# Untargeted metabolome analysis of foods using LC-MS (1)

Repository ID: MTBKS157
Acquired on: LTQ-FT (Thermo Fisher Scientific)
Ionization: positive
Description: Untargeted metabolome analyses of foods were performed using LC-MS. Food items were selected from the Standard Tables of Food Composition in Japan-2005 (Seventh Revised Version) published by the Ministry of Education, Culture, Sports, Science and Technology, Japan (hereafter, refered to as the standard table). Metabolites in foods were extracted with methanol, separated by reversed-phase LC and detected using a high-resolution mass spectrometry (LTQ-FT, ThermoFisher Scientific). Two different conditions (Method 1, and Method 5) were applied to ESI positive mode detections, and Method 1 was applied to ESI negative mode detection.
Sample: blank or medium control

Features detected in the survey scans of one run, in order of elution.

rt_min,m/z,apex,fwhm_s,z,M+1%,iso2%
53.58,424.944,3.9e3,10,-,-,-
53.58,1380.986,3.5e3,36,-,-,-
53.61,502.201,2.9e3,35,-,-,-
53.65,613.811,4.3e3,28,-,-,-
53.65,789.189,3.6e3,16,-,-,-
53.65,249.206,3.3e3,85,-,-,-
53.65,1381.046,3.0e3,12,-,-,-
53.65,552.432,2.9e3,18,-,-,-
53.65,424.953,2.7e3,22,-,-,-
53.77,552.412,4.2e3,24,-,-,-
53.77,1104.795,3.0e3,20,-,-,-
53.81,789.152,4.6e3,32,-,-,-
53.81,424.936,3.4e3,14,-,-,-
53.87,394.585,3.0e3,40,-,-,-
53.97,613.772,4.9e3,10,-,-,-
53.97,552.396,3.2e3,14,-,-,-
53.97,424.925,2.8e3,20,-,-,-
54.08,690.543,3.8e3,8,-,-,-
54.08,613.817,3.7e3,8,-,-,-
54.14,392.287,3.5e3,55,-,-,-
54.21,613.800,6.0e3,24,-,-,-
54.24,424.927,3.0e3,28,-,-,-
54.24,394.576,2.8e3,38,-,-,-
54.28,690.527,4.6e3,10,-,-,-
54.28,249.206,3.0e3,14,-,-,-
54.34,394.580,2.9e3,22,-,-,-
54.34,424.932,2.7e3,18,-,-,-
54.37,552.406,3.4e3,14,-,-,-
54.48,552.386,4.0e3,14,-,-,-
54.48,394.564,3.4e3,22,-,-,-
54.51,613.751,6.2e3,16,-,-,-
54.51,394.555,3.5e3,25,-,-,-
54.54,789.083,4.4e3,17,-,-,-
54.57,920.636,2.8e3,31,-,-,-
54.60,424.921,3.7e3,15,-,-,-
54.60,394.570,3.7e3,13,-,-,-
54.60,502.175,2.7e3,36,-,-,-
54.64,613.732,5.9e3,27,-,-,-
54.64,613.723,4.8e3,13,-,-,-
54.67,690.450,5.4e3,23,-,-,-
54.70,613.746,4.6e3,13,-,-,-
54.70,1380.885,3.4e3,11,-,-,-
54.73,392.287,3.4e3,35,-,-,-
54.82,424.911,3.8e3,17,-,-,-
54.85,394.567,3.7e3,11,-,-,-
54.89,789.120,5.0e3,17,-,-,-
54.89,552.391,4.4e3,15,-,-,-
54.89,424.918,3.9e3,11,-,-,-
54.89,460.326,2.8e3,19,-,-,-
54.95,424.927,2.9e3,17,-,-,-
54.95,266.232,2.7e3,13,-,-,-
54.95,394.576,2.6e3,9,-,-,-
54.98,552.418,4.6e3,19,-,-,-
55.10,552.410,4.4e3,13,-,-,-
55.10,394.582,3.7e3,17,-,-,-
55.10,424.936,3.6e3,9,-,-,-
55.10,460.344,2.9e3,30,-,-,-
55.10,502.196,2.6e3,17,-,-,-
55.14,613.786,6.4e3,43,-,-,-
55.17,789.144,4.6e3,38,-,-,-
55.20,613.779,5.3e3,21,-,-,-
55.23,552.425,3.5e3,17,-,-,-
55.23,394.591,3.1e3,6,-,-,-
55.33,690.492,5.4e3,8,-,-,-
55.33,613.773,4.9e3,10,-,-,-
55.33,552.397,3.6e3,13,-,-,-
55.33,394.572,2.6e3,10,-,-,-
55.36,552.406,3.8e3,36,-,-,-
55.36,1380.962,3.3e3,28,-,-,-
55.39,392.287,3.9e3,32,-,-,-
55.39,394.578,3.2e3,30,-,-,-
55.39,613.751,2.8e3,5,-,-,-
55.58,394.583,2.8e3,28,-,-,-
55.64,552.423,4.5e3,17,-,-,-
55.64,424.944,3.2e3,15,-,-,-
55.67,789.162,4.5e3,22,-,-,-
55.67,394.587,3.4e3,61,-,-,-
55.67,920.683,2.6e3,17,-,-,-
55.70,392.287,3.4e3,26,-,-,-
55.73,690.538,6.3e3,13,-,-,-
55.73,789.178,4.4e3,11,-,-,-
55.76,789.120,4.9e3,11,-,-,-
55.76,424.919,3.8e3,11,-,-,-
55.79,552.392,4.3e3,15,-,-,-
55.85,613.777,5.1e3,13,-,-,-
55.85,552.400,3.1e3,9,-,-,-
55.92,613.808,5.2e3,26,-,-,-
55.92,394.596,3.3e3,9,-,-,-
55.92,552.430,3.2e3,9,-,-,-
55.98,690.522,6.2e3,17,-,-,-
56.01,424.938,3.2e3,16,-,-,-
56.01,460.352,2.8e3,15,-,-,-
56.07,424.944,3.4e3,22,-,-,-
56.07,394.590,3.3e3,19,-,-,-
56.13,392.287,3.8e3,24,1,20,-
56.16,920.663,2.7e3,22,-,-,-
56.16,460.347,2.6e3,22,-,-,-
56.19,789.147,5.1e3,11,-,-,-
56.19,552.409,4.5e3,11,-,-,-
56.19,424.933,3.4e3,11,-,-,-
